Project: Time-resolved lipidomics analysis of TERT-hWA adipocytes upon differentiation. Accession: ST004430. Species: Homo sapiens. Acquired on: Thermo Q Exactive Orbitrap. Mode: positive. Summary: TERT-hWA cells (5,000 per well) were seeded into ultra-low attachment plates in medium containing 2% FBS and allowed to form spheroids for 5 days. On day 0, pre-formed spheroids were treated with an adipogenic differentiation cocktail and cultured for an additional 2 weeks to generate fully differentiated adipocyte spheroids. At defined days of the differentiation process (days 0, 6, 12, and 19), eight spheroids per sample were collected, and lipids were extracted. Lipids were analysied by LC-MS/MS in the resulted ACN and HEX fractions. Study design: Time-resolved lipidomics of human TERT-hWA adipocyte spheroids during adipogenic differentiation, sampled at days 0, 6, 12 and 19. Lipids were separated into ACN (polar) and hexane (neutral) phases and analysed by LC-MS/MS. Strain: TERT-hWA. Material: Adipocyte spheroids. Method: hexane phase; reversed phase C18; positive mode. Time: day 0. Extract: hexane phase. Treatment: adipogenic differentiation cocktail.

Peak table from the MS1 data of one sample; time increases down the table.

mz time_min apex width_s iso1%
402.3584 19.42 5.3e4 157 -
457.3504 19.42 4.7e4 19 -
949.8076 19.42 4.6e4 13 -
285.2428 19.42 4.5e4 69 -
923.7878 19.46 7.9e4 19 -
956.7566 19.46 4.8e4 45 -
300.1810 19.46 4.7e4 27 -
353.1575 19.46 4.6e4 74 -
480.1585 19.46 4.6e4 98 -
334.2228 19.46 4.0e4 24 -
928.7458 19.51 1.0e5 24 -
454.2936 19.51 9.3e4 577 -
367.1734 19.51 6.2e4 446 -
943.7139 19.51 6.1e4 13 84
555.1775 19.51 4.2e4 32 -
463.1318 19.51 4.0e4 21 -
563.8226 19.51 4.0e4 24 -
538.8006 19.55 5.1e4 259 -
615.5812 19.55 4.8e4 24 -
420.2603 19.55 4.3e4 24 -
399.2502 19.59 5.3e4 149 -
672.5264 19.59 5.0e4 29 -
283.1755 19.59 4.7e4 130 -
346.0322 19.59 4.2e4 27 -
700.6284 19.64 1.5e5 19 45
901.7267 19.64 1.1e5 37 58
896.7661 19.64 7.7e4 32 77
272.2588 19.64 4.7e4 53 -
625.8499 19.64 4.4e4 61 -
674.7755 19.64 4.3e4 85 -
285.1692 19.64 4.3e4 34 -
321.2406 19.64 4.3e4 13 -
852.7143 19.68 1.0e5 21 -
900.7954 19.68 5.3e4 11 -
825.6958 19.73 9.0e4 32 -
919.7156 19.73 7.5e4 11 -
728.6187 19.73 6.5e4 11 -
305.2454 19.73 6.2e4 269 -
352.9837 19.77 6.0e4 336 -
893.6994 19.77 6.0e4 29 -
305.2523 19.77 5.9e4 42 -
455.3141 19.77 5.5e4 189 -
833.2428 19.77 4.9e4 37 -
867.6849 19.77 4.8e4 13 -
344.0351 19.77 4.1e4 21 -
872.7712 19.82 2.0e5 37 69
953.7584 19.82 1.8e5 19 78
851.7110 19.82 1.3e5 29 -
846.7559 19.82 1.3e5 32 61
820.7395 19.82 1.0e5 53 54
948.8034 19.86 1.4e5 19 81
1128.8035 19.86 8.2e4 13 -
969.7317 19.86 7.4e4 13 -
794.7244 19.86 7.3e4 19 -
768.7090 19.86 6.4e4 11 -
799.6801 19.86 5.3e4 21 -
253.2164 19.86 5.2e4 275 -
320.2436 19.86 4.8e4 74 -
826.6985 19.86 4.8e4 19 -
271.2271 19.86 4.5e4 19 -
1133.7600 19.90 9.2e4 11 85
295.1157 19.90 7.1e4 197 -
421.8890 19.90 5.7e4 168 -
845.8010 19.95 5.4e4 40 -
803.5443 19.95 4.8e4 27 -
337.1626 19.95 4.7e4 56 -
495.8347 19.95 4.7e4 58 -
351.1784 19.95 4.2e4 45 -
927.7424 19.99 2.0e5 16 65
943.7153 19.99 8.6e4 11 76
277.1780 19.99 4.8e4 77 -
286.1653 19.99 4.4e4 19 -
311.2206 19.99 3.9e4 21 -
316.2122 20.04 5.9e4 40 -
481.2851 20.08 1.0e5 441 -
293.1364 20.08 6.4e4 195 -
1187.8853 20.08 6.2e4 11 -
553.1985 20.08 5.6e4 349 -
298.2458 20.08 4.4e4 16 -
731.5986 20.12 8.5e4 11 -
442.3019 20.12 8.3e4 574 -
782.7240 20.12 4.0e4 13 -
560.4237 20.12 3.9e4 48 -
335.1749 20.17 6.7e4 352 -
732.6013 20.17 6.6e4 13 -
860.7708 20.17 6.1e4 24 -
901.7273 20.17 5.8e4 11 -
971.7471 20.21 1.6e5 21 57
397.1840 20.21 6.5e4 197 -
865.7268 20.21 6.1e4 19 -
737.5539 20.21 5.2e4 13 -
427.8471 20.21 5.1e4 37 -
322.2956 20.21 4.2e4 69 -
974.8146 20.26 9.0e4 320 -
762.8210 20.26 8.8e4 1039 -
513.3717 20.26 5.7e4 184 -
265.1050 20.26 4.5e4 42 -
1128.8037 20.30 1.1e5 19 86
1131.8218 20.30 7.3e4 27 -
839.7113 20.30 6.2e4 24 -
719.5749 20.35 1.0e5 11 -
279.1209 20.35 4.4e4 16 -
714.6193 20.39 1.2e5 16 65
567.3221 20.39 1.0e5 368 -
684.8041 20.39 9.8e4 1188 -
735.5489 20.39 8.0e4 11 -
309.1314 20.39 6.9e4 355 -
329.2303 20.39 6.7e4 446 -
281.1364 20.39 6.2e4 363 -
495.8344 20.39 4.7e4 13 -
813.6951 20.43 6.8e4 27 -
297.1314 20.43 6.4e4 360 -
255.1212 20.43 5.8e4 264 -
381.3413 20.43 5.4e4 138 -
399.2004 20.43 5.0e4 19 -
450.3584 20.48 9.9e4 312 -
919.7158 20.48 7.5e4 13 -
820.7791 20.48 6.6e4 580 -
468.8156 20.48 5.9e4 441 -
456.2303 20.48 5.4e4 32 -
904.7467 20.52 1.5e5 32 -
613.1839 20.52 4.6e4 50 -
921.7313 20.57 1.6e5 19 64
343.1733 20.57 6.5e4 376 -
462.1470 20.57 5.5e4 27 -
364.2337 20.57 5.1e4 197 -
295.9426 20.57 5.0e4 75 -
400.9032 20.57 4.9e4 51 -
446.8884 20.61 9.1e4 1087 -
420.2602 20.61 5.9e4 50 -
272.2224 20.61 5.9e4 138 -
263.0818 20.61 5.7e4 80 -
563.3703 20.61 5.3e4 19 -
392.2285 20.61 5.1e4 27 -
285.1692 20.61 4.6e4 24 -
293.2102 20.66 6.6e4 69 -
1032.7732 20.66 5.9e4 64 -
316.1753 20.66 5.9e4 48 -
368.2923 20.66 5.9e4 83 -
276.2173 20.66 5.8e4 62 -
334.2226 20.66 5.2e4 48 -
970.7283 20.70 1.8e5 13 59
523.4722 20.70 1.5e5 11 -
1038.7168 20.70 1.5e5 16 -
895.7154 20.70 1.4e5 38 54
892.7131 20.70 1.4e5 13 -
933.8457 20.70 1.1e5 13 -
400.2973 20.70 6.8e4 13 -
541.4513 20.70 6.4e4 261 -
1028.6888 20.70 6.2e4 11 -
319.2844 20.70 5.7e4 43 -
285.2427 20.70 5.4e4 107 -
300.2535 20.70 5.4e4 35 -
359.2409 20.74 1.9e5 569 -
827.7868 20.74 1.8e5 13 -
812.7734 20.74 1.1e5 11 -
286.2017 20.74 7.0e4 387 -
1112.9049 20.74 6.4e4 16 -
402.3581 20.74 6.3e4 75 -
560.4230 20.74 5.1e4 22 -
638.6567 20.74 4.3e4 32 -
1186.8794 20.79 1.1e5 24 97
964.7861 20.79 8.2e4 838 -
274.1714 20.79 7.0e4 269 -
341.1944 20.79 6.0e4 101 -
385.2927 20.79 5.3e4 46 -
713.5580 20.84 9.4e4 14 -
464.2932 20.84 7.5e4 62 -
928.8277 20.84 6.9e4 38 -
310.2230 20.84 6.2e4 285 -
429.3194 20.84 6.0e4 202 -
315.1496 20.84 4.9e4 45 -
827.7105 20.88 1.6e5 27 56
869.7000 20.88 1.0e5 35 -
268.1757 20.93 6.8e4 561 -
305.2523 20.93 6.4e4 134 -
538.1641 20.93 5.1e4 35 -
888.8028 20.97 1.6e5 32 66
796.7400 21.02 1.3e5 25 65
801.6953 21.02 9.3e4 14 -
480.1587 21.02 5.8e4 35 -
818.7820 21.06 9.2e4 1057 -
955.7729 21.06 8.0e4 13 -
951.8216 21.06 6.5e4 11 -
514.8764 21.06 6.2e4 692 -
470.8125 21.06 5.7e4 13 -
606.7882 21.06 5.3e4 35 -
613.1841 21.06 5.0e4 27 -
316.2123 21.06 4.9e4 24 -
893.7585 21.11 1.0e5 32 75
378.9008 21.11 9.2e4 1023 -
774.2742 21.11 6.9e4 83 -
329.2304 21.11 6.8e4 88 -
399.2003 21.15 5.3e4 29 -
400.9036 21.15 4.4e4 40 -
317.1153 21.20 2.0e5 104 -
883.7163 21.20 6.5e4 13 -
271.0332 21.20 5.5e4 85 -
563.8221 21.20 4.5e4 24 -
377.2690 21.24 5.2e4 19 -
